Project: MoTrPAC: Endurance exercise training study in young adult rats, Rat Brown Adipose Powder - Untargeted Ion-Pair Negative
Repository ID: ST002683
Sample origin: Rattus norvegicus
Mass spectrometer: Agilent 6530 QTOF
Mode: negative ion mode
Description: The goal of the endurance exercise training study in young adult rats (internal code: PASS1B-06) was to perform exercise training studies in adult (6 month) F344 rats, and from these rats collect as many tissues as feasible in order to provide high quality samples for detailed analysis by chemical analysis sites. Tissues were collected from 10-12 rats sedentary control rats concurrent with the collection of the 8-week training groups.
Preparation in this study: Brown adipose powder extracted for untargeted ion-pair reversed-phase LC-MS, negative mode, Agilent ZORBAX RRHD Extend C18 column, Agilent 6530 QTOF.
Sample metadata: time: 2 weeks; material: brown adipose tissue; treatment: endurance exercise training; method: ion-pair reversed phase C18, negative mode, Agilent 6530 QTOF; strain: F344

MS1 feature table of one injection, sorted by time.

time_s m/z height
402 656.974 5.0e3
402 647.016 3.9e3
402 437.056 3.8e3
402 461.047 3.7e3
402 713.047 3.7e3
402 335.012 3.4e3
402 478.948 3.3e3
402 672.942 3.2e3
402 403.040 2.8e3
402 420.923 2.8e3
402 907.045 2.8e3
402 477.014 2.7e3
402 841.007 2.3e3
402 529.003 2.3e3
402 834.995 2.2e3
402 408.966 2.1e3
403 286.948 7.3e3
403 819.028 6.7e3
403 328.996 6.0e3
403 574.965 4.8e3
403 1022.983 4.5e3
403 850.972 3.7e3
403 650.959 3.4e3
403 1007.011 3.4e3
403 641.002 3.4e3
403 885.063 3.2e3
403 1079.055 2.9e3
403 253.048 2.6e3
403 306.892 2.2e3
404 828.989 7.3e3
404 1179.021 6.8e3
404 1185.036 6.4e3
404 985.024 6.1e3
404 1016.968 5.2e3
404 467.901 4.8e3
404 822.972 4.2e3
404 1157.034 3.5e3
404 367.007 3.4e3
404 458.962 2.8e3
404 1119.001 2.7e3
404 570.282 2.2e3
404 706.202 2.1e3
405 250.973 7.4e3
405 470.901 6.1e3
405 936.963 6.0e3
405 1083.988 5.6e3
405 1188.984 5.5e3
405 1163.053 4.9e3
405 468.901 4.8e3
405 1194.996 4.8e3
405 642.914 4.5e3
405 881.041 4.4e3
405 1130.957 4.3e3
405 640.913 3.0e3
405 1034.941 3.0e3
405 178.885 2.9e3
405 636.932 2.8e3
405 911.977 2.6e3
405 1094.014 2.5e3
405 840.945 2.5e3
405 1105.976 2.4e3
405 639.914 2.3e3
405 668.933 2.3e3
405 638.916 2.3e3
405 1024.981 2.2e3
406 398.941 1.1e4
406 746.979 7.8e3
406 994.985 5.6e3
406 400.937 4.5e3
406 380.975 4.1e3
406 1001.002 3.9e3
406 938.961 3.2e3
406 472.903 2.9e3
406 466.901 2.8e3
406 363.034 2.6e3
406 298.886 2.6e3
406 666.058 2.6e3
406 844.955 2.5e3
407 1112.987 8.9e3
407 925.007 7.3e3
407 341.007 4.5e3
407 940.972 3.5e3
407 288.943 3.5e3
407 592.937 3.1e3
408 502.989 7.7e3
409 752.994 3.7e3
409 220.977 2.5e3
410 491.032 1.1e4
410 367.055 1.0e4
410 435.021 8.5e3
410 349.081 8.4e3
410 373.024 7.9e3
410 506.998 6.6e3
410 332.970 6.3e3
410 611.042 4.5e3
410 369.051 4.4e3
410 679.010 3.7e3
410 524.970 3.1e3
410 513.016 2.8e3
410 459.000 2.5e3
410 482.102 2.5e3
410 768.961 2.4e3
410 389.097 2.0e3
411 263.007 9.7e3
411 379.039 7.6e3
411 305.055 7.2e3
411 445.049 6.1e3
411 543.077 6.1e3
411 395.005 6.0e3
411 261.030 5.9e3
411 965.999 5.7e3
411 439.029 5.6e3
411 1017.971 5.3e3
411 457.003 5.3e3
411 355.098 5.3e3
411 431.083 5.1e3
411 389.035 4.4e3
411 493.084 3.8e3
411 319.018 3.6e3
411 352.956 3.6e3
411 273.038 3.5e3
411 475.110 3.4e3
411 499.051 2.9e3
411 416.994 2.9e3
411 1039.937 2.7e3
411 311.072 2.1e3
412 185.043 4.5e3
412 218.981 4.4e3
412 387.059 3.8e3
412 425.031 3.5e3
412 1062.017 3.2e3
412 426.078 2.9e3
412 789.038 2.6e3
412 767.056 2.5e3
413 595.043 8.2e3
413 132.924 7.5e3
413 178.845 5.8e3
413 180.842 5.4e3
413 346.057 4.5e3
413 672.086 4.5e3
413 318.077 3.4e3
413 617.028 3.1e3
413 448.071 2.8e3
413 300.984 2.7e3
413 902.129 2.5e3
413 494.044 2.2e3
414 730.113 7.0e3
414 189.040 6.4e3
414 404.046 5.6e3
414 426.031 5.3e3
414 115.921 4.3e3
414 382.051 3.6e3
414 272.089 3.2e3
414 160.843 3.0e3
414 410.061 2.9e3
414 635.142 2.8e3
414 607.132 2.8e3
414 752.096 2.7e3
414 598.046 2.4e3
415 473.101 7.6e3
415 1087.020 4.9e3
415 191.020 4.3e3
415 406.005 4.1e3
415 338.031 3.9e3
415 522.053 3.9e3
415 176.936 3.1e3
415 325.991 3.0e3
415 486.041 2.8e3
415 350.041 2.7e3
416 360.014 7.5e3
416 847.066 5.5e3
416 198.918 4.3e3
416 265.944 3.0e3
416 869.048 2.6e3
416 542.981 2.5e3
416 385.023 2.1e3
417 301.967 5.6e3
417 250.996 3.9e3
417 533.229 3.3e3
417 569.206 2.6e3
417 248.021 2.2e3
418 482.115 7.3e3
418 366.025 6.8e3
418 455.145 4.5e3
418 712.157 2.2e3
419 460.134 1.1e4
419 386.090 5.4e3
419 392.105 4.4e3
419 110.985 4.1e3
419 422.095 3.8e3
419 408.078 3.5e3
419 468.091 3.4e3
419 388.044 3.4e3
419 424.938 3.2e3
419 504.097 2.8e3
419 724.085 2.3e3
419 599.229 2.2e3
419 308.034 2.0e3
420 304.982 4.4e3
420 296.973 3.2e3
